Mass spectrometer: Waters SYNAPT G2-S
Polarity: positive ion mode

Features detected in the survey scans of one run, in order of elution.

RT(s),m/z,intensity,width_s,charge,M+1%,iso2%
429,255.092,1.9e3,17,-,-,-
429,183.078,1.8e3,29,-,-,-
429,355.068,1.6e3,58,-,-,-
429,213.124,1.6e3,17,-,-,-
429,168.066,1.5e3,26,-,-,-
429,544.335,1.4e3,29,-,-,-
429,796.519,1.3e3,17,-,-,-
429,782.565,1.2e3,26,-,-,-
429,547.326,1.2e3,29,-,-,-
429,224.128,1.1e3,21,-,-,-
429,171.149,1.1e3,34,-,-,-
429,290.207,9.6e2,33,-,-,-
429,439.193,8.3e2,87,-,-,-
429,527.245,7.8e2,33,-,-,-
429,164.128,7.1e2,17,-,-,-
429,335.129,6.3e2,25,-,-,-
429,688.197,5.3e2,21,-,-,-
429,564.355,4.9e2,42,-,-,-
434,134.118,4.7e3,26,-,-,-
434,176.128,2.5e3,22,-,-,-
434,367.161,2.2e3,13,-,-,-
434,663.452,2.2e3,22,-,-,-
434,497.235,1.4e3,84,-,-,-
434,154.084,1.2e3,25,-,-,-
434,102.092,1.1e3,26,-,-,-
434,530.305,1.1e3,38,-,-,-
434,157.076,1.1e3,37,-,-,-
434,486.314,8.5e2,17,-,-,-
434,779.145,8.4e2,33,-,-,-
438,297.178,6.2e3,22,-,-,-
438,198.160,5.1e3,12,-,-,-
438,461.252,3.1e3,17,-,-,-
438,102.056,1.9e3,21,-,-,-
438,252.051,1.6e3,21,-,-,-
438,176.066,1.3e3,25,-,-,-
438,302.148,9.0e2,25,-,-,-
442,174.039,4.0e3,12,-,-,-
442,223.108,2.4e3,12,-,-,-
446,200.077,5.7e3,12,-,-,-
446,159.065,1.9e3,17,-,-,-
449,111.056,1.3e3,24,-,-,-
449,118.336,1.2e3,32,-,-,-
454,133.032,4.8e3,25,1,9,-
454,171.077,3.2e3,20,-,-,-
454,238.093,3.0e3,17,-,-,-
454,188.006,2.6e3,13,-,-,-
454,248.026,1.7e3,13,-,-,-
454,239.100,1.5e3,13,-,-,-
454,220.083,1.4e3,13,-,-,-
454,256.964,1.1e3,25,-,-,-
458,150.022,3.9e3,12,-,-,-
458,317.048,1.0e3,16,-,-,-
458,303.230,9.1e2,24,-,-,-
458,150.059,8.6e2,25,-,-,-
458,104.054,7.9e2,25,-,-,-
458,228.018,7.8e2,24,-,-,-
458,515.540,6.1e2,24,-,-,-
462,537.164,3.1e2,28,-,-,-
466,113.000,8.7e2,17,-,-,-
466,194.023,5.8e2,25,-,-,-
466,463.270,5.1e2,24,-,-,-
466,209.995,4.4e2,25,-,-,-
471,433.247,3.1e3,12,-,-,-
471,243.095,2.0e3,24,-,-,-
471,145.105,1.3e3,24,-,-,-
471,176.875,1.2e3,25,-,-,-
471,140.002,8.1e2,78,-,-,-
471,222.170,7.4e2,20,-,-,-
471,112.896,4.9e2,20,-,-,-
471,388.394,4.6e2,37,-,-,-
471,648.270,2.8e2,20,-,-,-
474,244.111,2.2e3,17,-,-,-
474,124.025,2.2e3,44,-,-,-
474,256.964,1.2e3,29,-,-,-
474,629.312,8.0e2,41,-,-,-
474,209.173,6.5e2,28,-,-,-
474,476.305,6.1e2,33,-,-,-
474,371.227,5.8e2,45,-,-,-
474,605.367,5.5e2,25,-,-,-
474,177.112,5.3e2,24,-,-,-
474,347.326,5.3e2,44,-,-,-
474,277.105,5.2e2,32,-,-,-
474,608.382,5.1e2,32,-,-,-
474,327.381,4.6e2,33,-,-,-
474,261.130,4.3e2,25,-,-,-
478,364.904,5.1e3,12,-,-,-
478,495.926,3.1e3,12,-,-,-
478,284.331,2.5e3,121,1,25,-
478,100.076,2.4e3,29,-,-,-
478,178.144,1.8e3,29,-,-,-
478,361.367,1.8e3,28,-,-,-
478,366.902,1.5e3,25,-,-,-
478,835.230,1.4e3,12,-,-,-
478,479.951,1.3e3,20,-,-,-
478,486.499,9.4e2,45,-,-,-
478,415.250,6.7e2,20,-,-,-
478,368.424,5.5e2,32,-,-,-
483,444.162,4.1e3,17,-,-,-
483,127.023,1.7e3,22,-,-,-
483,477.056,1.7e3,29,-,-,-
483,440.104,1.4e3,24,-,-,-
483,294.987,9.2e2,22,-,-,-
483,181.171,3.5e2,20,-,-,-
486,415.001,4.7e3,38,-,-,-
486,273.005,4.2e3,34,1,31,-
486,161.071,2.6e3,12,-,-,-
486,189.018,1.7e3,32,-,-,-
486,417.991,1.4e3,21,-,-,-
486,147.992,1.3e3,32,-,-,-
486,125.072,1.1e3,25,-,-,-
486,124.087,5.7e2,20,-,-,-
486,807.571,3.6e2,33,-,-,-
491,826.995,4.3e3,38,1,32,39
491,289.987,2.1e3,29,-,-,-
491,275.175,1.6e3,33,-,-,-
491,576.966,1.5e3,24,-,-,-
491,835.239,1.4e3,49,-,-,-
491,376.100,1.2e3,17,-,-,-
491,757.506,5.9e2,17,-,-,-
495,185.960,6.1e3,32,-,-,-
495,435.980,5.1e3,24,-,-,-
495,833.009,4.8e3,29,1,22,25
495,160.097,4.6e3,17,-,-,-
495,348.930,4.2e3,21,-,-,-
495,473.934,4.2e3,29,-,-,-
495,281.049,3.7e3,16,-,-,-
495,216.054,3.4e3,22,-,-,-
495,169.986,3.2e3,32,-,-,-
495,233.063,3.2e3,24,-,-,-
495,290.983,3.0e3,25,-,-,-
495,174.112,2.7e3,29,-,-,-
495,332.956,2.6e3,29,-,-,-
495,489.908,2.6e3,25,-,-,-
495,457.960,2.5e3,25,-,-,-
495,203.931,1.9e3,32,-,-,-
495,598.948,1.8e3,25,-,-,-
495,707.986,1.6e3,17,-,-,-
495,170.165,1.4e3,41,-,-,-
495,620.930,1.4e3,29,-,-,-
495,361.364,1.4e3,58,-,-,-
495,350.927,1.2e3,25,-,-,-
495,366.094,1.1e3,32,-,-,-
495,670.033,1.1e3,24,-,-,-
495,475.931,1.0e3,21,-,-,-
495,703.981,9.9e2,21,-,-,-
495,641.291,9.8e2,22,-,-,-
495,316.983,9.1e2,25,-,-,-
495,491.906,8.3e2,22,-,-,-
495,745.941,6.7e2,25,-,-,-
495,453.957,6.4e2,17,-,-,-
495,165.963,5.8e2,17,-,-,-
500,795.057,6.9e3,46,1,20,-
500,118.066,6.1e3,16,-,-,-
500,451.953,5.0e3,38,-,-,-
500,848.981,4.5e3,29,-,-,-
500,686.010,4.2e3,29,1,27,36
500,701.982,3.6e3,38,-,-,-
500,134.118,3.4e3,34,-,-,-
500,137.060,2.7e3,16,-,-,-
500,723.962,2.2e3,17,-,-,-
500,121.065,2.0e3,16,-,-,-
500,560.992,2.0e3,29,-,-,-
500,240.101,1.8e3,16,-,-,-
500,817.031,1.5e3,29,-,-,-
500,295.000,1.4e3,38,-,-,-
500,582.975,1.1e3,25,-,-,-
500,374.232,1.1e3,29,-,-,-
500,230.247,1.0e3,36,-,-,-
500,437.976,1.0e3,29,-,-,-
500,156.150,1.0e3,36,-,-,-
500,312.961,8.7e2,17,-,-,-
500,166.087,7.3e2,36,-,-,-
500,687.995,6.7e2,24,-,-,-
500,395.167,6.5e2,41,-,-,-
503,322.187,3.2e3,16,-,-,-
503,189.135,3.1e3,54,-,-,-
503,205.068,2.8e3,29,-,-,-
503,129.139,2.3e3,24,-,-,-
503,112.112,2.2e3,24,-,-,-
503,204.102,8.8e2,25,-,-,-
503,146.165,7.2e2,16,-,-,-
503,828.295,6.5e2,32,-,-,-
503,683.009,5.7e2,24,-,-,-
507,376.050,5.9e3,16,-,-,-
507,148.004,5.3e3,46,-,-,-
507,501.064,5.2e3,16,-,-,-
507,626.078,5.0e3,16,-,-,-
507,128.018,4.9e3,38,-,-,-
507,301.150,4.3e3,16,-,-,-
507,292.201,4.2e3,38,-,-,-
507,270.010,4.1e3,16,-,-,-
507,541.017,3.6e3,38,-,-,-
507,395.023,2.8e3,16,-,-,-
507,332.516,1.8e3,17,-,-,-
507,601.525,1.4e3,33,-,-,-
507,171.149,1.4e3,34,-,-,-
507,727.539,1.3e3,29,-,-,-
512,523.045,7.2e3,43,-,-,-
512,273.018,6.6e3,38,-,-,-
512,751.091,5.0e3,12,-,-,-
